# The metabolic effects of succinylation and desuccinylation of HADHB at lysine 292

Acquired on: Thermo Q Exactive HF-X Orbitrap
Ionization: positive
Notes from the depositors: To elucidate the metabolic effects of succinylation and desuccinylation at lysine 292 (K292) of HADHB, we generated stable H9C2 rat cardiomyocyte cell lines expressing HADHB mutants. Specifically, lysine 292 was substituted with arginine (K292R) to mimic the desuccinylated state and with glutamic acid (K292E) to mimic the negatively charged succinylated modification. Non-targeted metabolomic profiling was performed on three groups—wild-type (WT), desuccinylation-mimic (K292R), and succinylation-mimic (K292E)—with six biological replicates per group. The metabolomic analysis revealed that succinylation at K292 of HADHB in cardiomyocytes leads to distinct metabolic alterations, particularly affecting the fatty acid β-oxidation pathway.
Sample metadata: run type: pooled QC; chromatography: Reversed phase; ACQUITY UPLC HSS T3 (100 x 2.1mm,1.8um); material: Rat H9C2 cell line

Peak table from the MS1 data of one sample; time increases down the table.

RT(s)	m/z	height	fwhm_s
346	412.3255	1.9e6	4
346	83.0861	1.1e6	10
346	89.0239	1.1e6	14
346	705.5190	1.0e6	8
346	624.3935	9.3e5	6
346	195.1012	8.5e5	5
346	292.1024	8.4e5	11
347	181.1221	8.9e6	5
347	109.1015	7.5e6	13
347	175.1482	7.4e6	7
347	494.4058	4.5e6	8
347	199.1326	4.2e6	5
347	183.1740	2.1e6	7
347	165.1639	2.1e6	8
347	114.0168	1.8e6	44
347	283.1003	1.3e6	3
347	611.1825	1.3e6	10
347	93.0703	1.2e6	6
347	202.9696	1.1e6	33
347	266.1504	1.1e6	4
347	183.5885	1.1e6	5
347	146.9804	1.0e6	14
347	127.0755	1.0e6	5
347	184.1694	9.2e5	6
347	778.5793	9.2e5	11
347	129.0914	8.7e5	14
348	366.2859	7.7e6	5
348	186.2215	2.0e6	14
348	610.1861	1.9e6	26
348	538.4307	1.7e6	8
348	377.2960	1.3e6	6
348	636.2936	1.2e6	8
348	212.2378	7.3e5	7
348	272.2583	4.9e6	15
348	112.5198	2.6e6	68
348	95.0444	1.5e6	74
348	675.5392	1.1e6	5
348	295.2271	1.1e6	7
348	96.0449	8.5e5	9
348	202.9945	8.3e5	7
348	163.1481	7.5e5	5
349	84.0642	9.3e6	177
349	410.3108	3.4e6	5
349	133.5302	1.5e6	25
349	500.3784	1.4e6	8
349	98.0605	1.0e6	8
349	454.2921	8.4e5	5
349	95.0688	7.7e5	11
350	288.2528	2.5e6	5
350	115.0948	8.2e5	11
351	295.1895	1.4e6	10
351	313.2361	1.4e6	24
351	247.1329	1.3e6	4
351	270.2143	1.3e6	8
351	270.2787	1.0e6	8
351	145.0648	9.3e6	5
351	177.0914	2.6e6	4
351	368.2554	1.6e6	4
351	763.5935	1.2e6	6
351	419.3160	9.7e5	8
352	168.1385	3.3e6	4
352	219.1378	1.1e6	5
352	429.2410	1.1e6	5
352	199.1802	1.1e6	6
352	203.1795	9.4e5	8
353	269.2107	5.9e6	10
353	254.2107	5.4e6	4
353	278.1748	5.3e6	5
353	272.2221	4.9e6	4
353	500.2765	1.5e6	8
353	101.0715	1.3e6	16
353	345.2657	1.0e6	9
353	289.1581	9.0e5	6
353	102.0665	8.7e5	7
353	97.0399	7.8e5	8
354	265.0904	7.1e6	4
354	84.0812	6.7e6	43
354	207.0317	3.8e6	4
354	252.0172	3.6e6	5
354	266.0874	3.3e6	5
354	266.0692	2.5e6	4
354	132.0355	2.3e6	41
354	251.2008	2.2e6	15
354	254.2478	1.9e6	13
354	181.0410	1.7e6	4
354	241.0741	1.6e6	3
354	251.0382	1.5e6	3
354	324.2295	1.5e6	4
354	749.5316	1.3e6	8
354	165.1274	9.5e5	12
354	359.2814	9.0e5	10
354	445.1854	8.6e5	3
354	143.0338	8.3e5	13
354	113.1076	8.3e5	10
354	780.5537	7.8e5	11
354	139.9877	5.1e6	75
354	90.5073	4.7e6	75
354	322.2578	3.3e6	5
354	327.2142	3.2e6	8
354	522.3565	9.8e5	14
354	577.5153	9.6e5	4
354	763.6048	9.2e5	3
354	392.2880	8.4e5	15
355	287.0852	3.9e6	3
355	274.0929	2.2e6	5
355	789.6218	2.1e6	20
355	84.0580	1.7e6	131
355	95.0608	1.5e6	17
355	772.5855	1.1e6	14
355	522.2283	1.1e6	7
356	244.2635	9.5e6	19
356	273.0907	5.4e6	5
356	237.1848	5.0e6	8
356	133.0651	1.4e6	4
356	806.5630	1.2e6	8
356	249.1480	1.1e6	12
356	151.0966	1.0e6	16
357	366.2853	8.1e6	4
357	219.1744	6.7e6	8
357	155.1430	6.2e6	8
357	347.2991	4.2e6	9
357	272.1847	3.8e6	5
357	810.5985	3.6e6	16
357	195.1378	2.6e6	8
357	329.2311	2.6e6	3
357	307.2480	2.4e6	4
357	237.1486	2.3e6	8
357	747.5749	2.1e6	11
357	275.1635	1.9e6	5
357	251.1645	1.7e6	32
357	99.0444	1.1e6	5
357	96.9224	7.9e5	3
357	109.0653	6.0e6	5
357	97.0653	5.6e6	5
357	351.2735	3.6e6	3
357	274.2254	3.3e6	5
357	371.2393	2.0e6	4
357	93.1407	1.2e6	42
357	277.1777	1.1e6	7
358	172.1695	6.0e6	5
358	233.1538	4.2e6	7
358	410.3106	3.4e6	5
358	216.1834	2.6e6	5
358	246.1590	2.5e6	5
359	824.6298	9.0e6	5
359	789.6109	8.7e6	5
359	91.8464	8.3e6	4
359	511.2969	7.7e6	9
359	847.6103	7.2e6	4
359	245.1531	7.2e6	5
359	89.8201	7.1e6	5
359	342.2822	6.2e6	5
359	217.1886	5.9e6	4
359	94.3223	5.5e6	5
359	435.3017	5.4e6	5
359	91.7387	5.0e6	3
359	551.2902	4.7e6	6
359	247.1683	4.5e6	5
359	145.1014	4.4e6	4
359	267.1626	4.2e6	5
359	89.8233	4.1e6	5
359	413.3201	4.0e6	6
359	313.2160	3.9e6	5
359	94.3263	3.7e6	5
359	205.0862	3.6e6	5
359	323.2665	3.6e6	4
359	273.1854	3.6e6	5
359	91.9580	3.4e6	3
359	340.2721	3.3e6	5
359	163.1419	3.2e6	5
359	93.6268	3.2e6	3
359	259.1688	3.1e6	5
359	206.4027	3.0e6	4
359	115.0544	3.0e6	5
359	486.3741	3.0e6	5
359	219.1871	2.8e6	4
359	206.6535	2.8e6	3
359	247.1329	2.7e6	4
359	429.3413	2.7e6	6
359	248.1749	2.5e6	5
359	203.1734	2.4e6	4
359	432.2938	2.4e6	3
359	90.0711	2.2e6	5
359	243.2046	2.2e6	5
359	414.3308	2.2e6	8
359	94.5737	2.1e6	5
359	93.7386	2.1e6	3
359	133.1014	2.1e6	12
359	107.5841	2.1e6	6
359	245.2194	2.0e6	5
359	207.1383	2.0e6	23
359	206.4137	1.9e6	5
359	245.2668	1.9e6	19
359	90.0743	1.9e6	7
359	231.2042	1.8e6	5
359	93.6301	1.7e6	4
359	89.5688	1.7e6	5
359	473.3538	1.7e6	7
359	201.1642	1.6e6	10
359	199.1481	1.5e6	6
